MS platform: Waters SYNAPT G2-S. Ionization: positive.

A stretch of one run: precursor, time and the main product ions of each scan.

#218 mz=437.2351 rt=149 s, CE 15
strong (>30%): 437.2351

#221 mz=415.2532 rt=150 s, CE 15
strong (>30%): 70.0643 133.9808 136.0588 170.9070 173.0318 178.0323 188.8564 194.9093 211.9398 214.1321 229.0027 234.9744 240.9157 249.8331 261.9420 268.8421 269.8427 273.1665 282.2606 283.3172 297.0182 297.1420 301.1382 309.7900 314.1747 319.3275 321.2923 335.9222 340.8339 342.9402 348.0578 355.7999 365.3277 369.3815 374.9250 378.1256

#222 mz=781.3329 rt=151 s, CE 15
strong (>30%): 723.8244 776.7748 781.3358
medium (5-30%): 144.0654 241.0831 268.0005 339.7547 378.7878 386.2431 396.8752 417.4590 435.5103 468.9656 503.7005 526.1529 531.9998 535.4886 542.2415 575.2599 580.6597 595.7833 597.9581 605.3534 617.6517 630.5171 642.5679 652.6573 654.9936 660.0701 668.6314 711.3239 724.1362 737.8584 741.9875 758.9688 760.9943

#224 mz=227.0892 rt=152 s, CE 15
strong (>30%): 52.0323 94.8845 109.0353 120.9449 123.0803 125.8779 130.9012 132.9062 149.9103 151.0390 161.0127 167.1206 167.9202 173.0777 185.0732 188.8441 206.7868 208.9418 212.7995 223.0979
medium (5-30%): 50.9040 65.9937 111.9063 133.8564 133.9032 137.0754 156.9770 164.9062 166.9373 167.8583 168.9278 169.8727 173.8572 193.0887 206.0504 208.8994

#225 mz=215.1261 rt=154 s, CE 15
strong (>30%): 116.9328 118.9215 175.1251 175.9924 180.0558 208.0724 209.8765
medium (5-30%): 131.0693 134.0014 173.9947 176.9036 194.9995

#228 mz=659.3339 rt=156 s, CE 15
strong (>30%): 70.0276 86.0942 135.0024 153.0782 155.0463 155.1181 169.0620 200.1358 226.0809 251.1035 256.0574 257.8235 257.9496 258.9512 310.1433 339.1617 353.1086 355.0536 372.2033 375.1967 383.9987 388.1775 398.1314 403.1621 450.7561 478.9529 483.2247 493.1944 500.2472 513.0698 523.2531 537.2935 555.8369 572.6661 623.6616 659.3406

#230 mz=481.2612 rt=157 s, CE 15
strong (>30%): 481.2610

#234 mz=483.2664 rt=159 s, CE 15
strong (>30%): 100.0626 130.0880 139.0292 144.1874 171.8722 199.0242 215.9031 227.0817 260.9347 261.8534 272.1473 277.0560 296.7772 311.1605 330.0555 335.7982 343.9543 364.8601 374.9095 377.7505 399.7363 399.7524 400.7173 416.1276 429.2806 440.7198 447.8734 467.1775 467.2173 481.2621 483.2713
medium (5-30%): 163.0382 265.7995 346.7261 404.7852 438.4804

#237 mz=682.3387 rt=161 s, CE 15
strong (>30%): 84.0836 110.0704 172.1095 194.0272 220.0884 225.1715 226.1165 241.0807 289.8944 310.3845 311.1453 324.1374 331.0002 332.6767 345.2077 371.2228 424.1727 447.7811 451.6835 453.8806 482.2289 496.3616 540.2866 542.2729 569.2426 576.4276 584.3141 616.2920 621.8233 624.2412 643.2297 646.4871 647.0180 666.9884 676.3394 680.4934

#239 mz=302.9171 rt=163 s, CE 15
strong (>30%): 88.0216 134.8950 184.9194 191.8898 192.8689 204.0503 205.8620 209.8576 209.8740 227.8859 232.8265 245.8932 262.0005
medium (5-30%): 71.9278 112.9921 128.1680 139.0101 144.9589 144.9812 157.9844 160.8661 172.8591 191.8656 197.1047 200.8873 201.8858 204.8296 206.8646 210.8729 221.8341 228.8801 228.8954 250.8994 257.1280 261.9592 287.9135

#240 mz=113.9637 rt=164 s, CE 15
strong (>30%): 61.1439 77.5188

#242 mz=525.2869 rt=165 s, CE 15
strong (>30%): 525.2864

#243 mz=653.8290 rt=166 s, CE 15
strong (>30%): 69.0333 84.0791 140.0815 209.0522 215.1433 217.0609 257.7280 266.1931 297.3252 297.7585 334.0816 348.6805 361.0336 371.1683 374.3658 395.2112 398.6987 401.9122 412.6778 430.2207 434.9702 447.9034 459.2513 459.2629 459.7534 463.0410 464.1420 476.5171 570.2709 578.3238 606.3132 614.6099 637.2128 639.6370 641.9885 651.1653

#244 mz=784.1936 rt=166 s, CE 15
strong (>30%): 166.0982 217.1090 226.9992 240.1301 274.1660 301.1176 307.1386 324.1425 354.1823 380.0331 381.1392 383.1472 419.1507 423.3622 459.7625 465.2073 526.2766 560.3123 564.2423 580.7687 604.0896 611.2516 622.1398 650.9260 652.6959 658.8263 658.9555 666.1501 674.3207 682.1056 704.6807 707.0052 710.3338 777.4633 777.5811 784.1931

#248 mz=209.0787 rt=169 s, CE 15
strong (>30%): 50.0704 56.9901 59.9805 75.0996 77.8925 88.9717 113.9107 132.0316 132.9070 133.8968 138.1273 139.0745 145.9913 149.9080 151.0114 151.9173 163.0884 168.9199 193.9999
medium (5-30%): 69.0982 76.9992 78.0228 96.0805 98.9835 105.1118 120.8695 124.9053 136.0872 138.8308 144.0082 150.9062 156.0696 165.0689 169.0728 169.9096 195.9069

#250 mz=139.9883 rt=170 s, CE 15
strong (>30%): 58.9426 97.9663 102.0118

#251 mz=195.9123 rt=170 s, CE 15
strong (>30%): 95.9755 119.0894 120.9532 138.9650 141.9556 156.9739 180.0646
medium (5-30%): 115.9667 118.9199 136.8926

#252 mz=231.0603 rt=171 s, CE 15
strong (>30%): 56.9640 72.9366 112.9679 131.9213 132.9043 134.8981 134.9742 140.0583 146.1339 148.9105 149.9084 149.9248 150.9122 152.9053 155.8599 171.9216 172.9079 175.1200 175.9286 178.9066 188.8593 193.9205
medium (5-30%): 132.8998 145.0154 150.9174 156.8530 167.9163 168.9236 185.9685 190.9294 193.9312

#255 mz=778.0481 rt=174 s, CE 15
strong (>30%): 120.0794 179.0849 189.8305 200.1067 201.1245 266.1440 288.1308 296.1447 311.8552 355.1996 405.1719 553.3452 585.0009 590.0018 595.5944 674.1674 694.6797 725.3751 739.2134 742.1998 764.5471 772.3813 772.8724 773.0611 776.1213
medium (5-30%): 283.0393 312.1133 364.2072 413.2196 516.7489 549.7295 594.3202 599.3164 638.1741 704.6826 724.4998

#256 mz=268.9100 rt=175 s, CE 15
strong (>30%): 84.9620 88.0219 101.9657 120.9559 135.9908 136.8939 149.0931 152.8973 160.8808 160.9121 161.9869 165.8779 168.8654 168.9306 180.9203 182.0266 186.0192 195.0079 198.9294 205.9126 209.8728 210.8525 212.8788 217.2489 229.8862 234.2365 251.0351
medium (5-30%): 84.9570 97.9805 118.0759 124.0406 132.9021 148.8980 155.8576 185.8961 248.8278

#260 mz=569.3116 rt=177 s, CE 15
strong (>30%): 569.3124

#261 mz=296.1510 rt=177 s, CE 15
strong (>30%): 111.0869 125.8722 136.8822 140.9182 149.0278 150.9146 151.1725 167.9180 168.1886 177.9736 186.1287 192.9811 193.7774 193.9448 196.8960 197.0556 209.0464 211.8758 212.9219 269.9141
medium (5-30%): 104.9805 105.0690 127.8866 134.8212 139.8647 151.0990 165.9081 171.8634 175.0187 192.9102 214.9164 280.0906 283.2450

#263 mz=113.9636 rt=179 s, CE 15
strong (>30%): 52.2384 65.5993 80.9637 91.8876 92.9983

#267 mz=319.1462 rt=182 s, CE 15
strong (>30%): 92.0595 140.0365 172.8887 189.9200 199.9159 202.8313 203.0029 209.0631 215.8226 226.1174 229.9261 249.8319 259.1510
medium (5-30%): 58.0639 70.0649 134.0266 162.9886 165.8667 168.8723 173.0522 173.0923 190.8461 221.8538 225.0583 231.9119 240.8394 243.0729 246.8575 248.9136 249.8755 312.7987

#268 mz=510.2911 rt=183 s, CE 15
strong (>30%): 128.9509 141.1024 189.7769 199.1467 291.2903 335.9218 360.9168 365.2856 372.0457 412.7608 426.7846 447.9247 454.8366
medium (5-30%): 282.1732 299.9043 373.9430 393.7532 397.2003 409.7238 440.9803 477.2287

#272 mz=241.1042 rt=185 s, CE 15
strong (>30%): 60.0025 107.0857 109.8559 117.1098 123.9206 134.0711 145.9646 150.1040 151.8847 153.0323 156.8899 162.0399 163.0570 169.9073 171.0191 174.8734 175.8998 180.8602 184.1419 191.8796 194.9403 204.7938 207.2098 215.1265 217.2176 221.0164 241.1041
medium (5-30%): 73.9789 98.8925 145.9442 161.9898 176.8423 178.9787 180.9148 188.8590 208.8901

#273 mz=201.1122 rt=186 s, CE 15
strong (>30%): 70.9455 71.0774 83.0499 97.9330 106.0626 119.0167 126.9436 133.0178 145.9118 157.1033 167.9183 185.8002 185.9628 187.2263 188.1089

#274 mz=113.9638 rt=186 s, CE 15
strong (>30%): 53.1785 68.8850 68.8899

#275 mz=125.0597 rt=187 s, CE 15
strong (>30%): 101.6032

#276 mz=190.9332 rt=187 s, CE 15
strong (>30%): 72.9376 107.0494 108.9347 131.9191 132.9070 173.9207 174.0997

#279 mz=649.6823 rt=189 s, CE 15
strong (>30%): 70.0293 74.0599 84.0832 130.0489 131.0549 145.0982 159.1111 168.0833 169.0997 211.1079 212.1376 222.7745 228.1573 297.1545 300.1126 340.1505 341.1735 341.6743 441.7029 448.9706 457.2729 474.7343 504.2487 506.2711 516.2346 531.2701 539.7806 571.2247 571.6461 585.3349 589.8425 626.3200 635.3413 644.3466 644.6716 647.8804

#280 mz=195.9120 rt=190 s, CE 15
strong (>30%): 88.9842 105.0691 111.0919 113.9654 137.0567 153.9155 156.9712
medium (5-30%): 124.8945

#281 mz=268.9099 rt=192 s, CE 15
strong (>30%): 74.0787 84.9609 88.0219 139.9975 158.8848 159.1165 163.0877 174.8999 182.9365 185.0552 195.8852 198.9348 208.9443 209.0506 210.8782
medium (5-30%): 119.0322 146.0254 151.8559 153.0213 153.8660 155.8585 156.8902 157.8872 176.8995 186.9806 197.8337 208.8611 210.9244 211.1508 212.1187 214.9311 227.8858 252.8986

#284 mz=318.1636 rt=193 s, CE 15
strong (>30%): 58.9978 61.0926 69.9652 80.9965 84.0870 89.9444 97.9649 110.0829 113.9433 125.9976 132.1221 134.0827 137.1149 142.8719 146.0639 152.0370 158.9738 166.9233 174.0795 176.8414 186.1954 189.8790 201.0092 202.9408 210.0472 215.9576 220.2511 227.0699 233.0384 234.8810 240.0346 259.8729 275.2150 291.2010 292.3603 314.9492

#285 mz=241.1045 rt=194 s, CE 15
strong (>30%): 77.0579 92.9666 118.8781 123.1021 130.9062 131.0855 134.9137 138.0365 160.8818 160.9856 161.0234 162.9384 163.0063 164.8810 169.9349 171.9034 187.0097 190.8738 196.1087 203.0205 204.9551 211.8343 226.2391 234.8233 241.1035
medium (5-30%): 132.9941 144.8942 181.0179 198.9104

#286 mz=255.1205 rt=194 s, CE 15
strong (>30%): 91.0555 120.9727 122.9736 132.9046 134.8985 139.8652 143.9806 157.9294 158.8934 169.9285 175.1681 182.7787 194.8651 195.9138 198.9311 199.0270 214.9946 217.1262 234.9499 236.8295 247.7809
medium (5-30%): 74.9352 115.9632 124.1182 125.9544 144.8945 151.9113 154.8737 154.8927 171.8553 175.0387 176.8690 195.9048 247.9570 255.1221

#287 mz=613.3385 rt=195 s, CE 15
strong (>30%): 492.1602 613.3345
medium (5-30%): 104.0143 259.9540 335.8334 336.3675 346.8731 358.8378 391.0205 393.2057 405.0816 416.2153 416.9695 432.2288 449.5306 460.2654 488.8320 514.6735 519.2839 520.8109 540.6566 550.9788 551.7209 592.4479 594.2584 594.6561 595.0188 596.6752

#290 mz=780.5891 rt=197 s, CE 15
strong (>30%): 780.5787 780.5927
medium (5-30%): 84.0809 176.0834 193.2464 254.8459 459.7557 489.7312 514.2520 658.3384 702.5959 754.1765 771.0389 771.9720 776.4334 777.1847 777.3876
weak (<5%): 181.0638 199.1860 319.7157 368.9857 460.5297 643.6484 653.4301 659.5089 665.2419 688.3656 688.9420 704.6783 705.6718 729.1714 730.0972 758.9493 768.3529 776.7996 776.9948

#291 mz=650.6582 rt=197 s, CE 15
strong (>30%): 84.0433 84.0799 161.0981 234.0541 241.1281 245.0842 317.7219 325.7102 369.2215 424.7256 431.4725 459.2554 468.2943 489.2339 496.9654 508.4951 529.7832 545.6514 562.9844 575.7662 582.8952 596.3032 614.3506 620.3482 624.5505 634.9908 636.0049 641.6696
medium (5-30%): 233.0957 327.6555 338.7190 451.1310 533.2719 579.6165 590.2838 648.3241

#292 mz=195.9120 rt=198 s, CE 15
strong (>30%): 113.9645 138.9663
medium (5-30%): 72.9376 75.9368 112.9633 113.9568 115.9647 124.9031 136.0983 140.9624 151.0829
